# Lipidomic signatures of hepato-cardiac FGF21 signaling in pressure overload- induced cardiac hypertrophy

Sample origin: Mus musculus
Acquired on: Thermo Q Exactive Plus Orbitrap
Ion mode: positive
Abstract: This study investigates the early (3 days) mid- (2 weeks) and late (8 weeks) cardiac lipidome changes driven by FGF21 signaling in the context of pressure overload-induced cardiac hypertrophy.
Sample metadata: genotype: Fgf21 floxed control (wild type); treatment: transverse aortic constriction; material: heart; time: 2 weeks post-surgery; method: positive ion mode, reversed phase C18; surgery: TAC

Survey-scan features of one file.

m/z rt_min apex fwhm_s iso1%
195.123 0.18 1.6e5 16 -
239.225 0.52 1.6e6 7 -
227.206 0.52 1.1e6 7 -
432.280 0.54 1.8e6 5 -
442.335 0.54 1.0e6 7 -
302.195 0.54 9.9e5 5 -
160.133 0.54 5.7e5 5 -
232.154 0.54 5.2e5 5 -
152.070 0.54 3.0e5 8 -
258.170 0.54 2.7e5 6 -
636.416 0.54 1.8e5 5 -
216.170 0.57 1.7e6 6 -
283.174 0.57 1.2e6 5 -
238.143 0.57 8.6e5 7 -
226.159 0.57 6.8e5 7 -
330.227 0.57 5.5e5 7 -
328.196 0.57 5.2e5 7 -
158.154 0.57 5.1e5 7 -
328.232 0.57 4.6e5 12 -
184.169 0.57 4.5e5 12 -
372.222 0.57 3.9e5 9 -
222.148 0.57 3.8e5 6 -
274.201 0.57 3.0e5 7 -
286.201 0.57 2.5e5 8 -
155.118 0.57 2.2e5 6 -
185.128 0.57 1.8e5 5 -
180.102 0.57 1.6e5 8 -
170.117 0.57 1.4e5 5 -
488.303 0.57 1.3e5 18 -
170.154 0.57 1.3e5 6 -
164.107 0.57 1.2e5 14 -
328.211 0.57 1.0e5 8 -
189.097 0.61 1.5e6 8 13
298.201 0.61 1.5e6 6 -
376.268 0.61 1.4e6 9 -
171.067 0.61 1.2e6 8 -
152.036 0.61 1.0e6 8 -
467.347 0.61 9.4e5 6 -
188.077 0.61 6.5e5 8 -
303.077 0.61 5.6e5 8 -
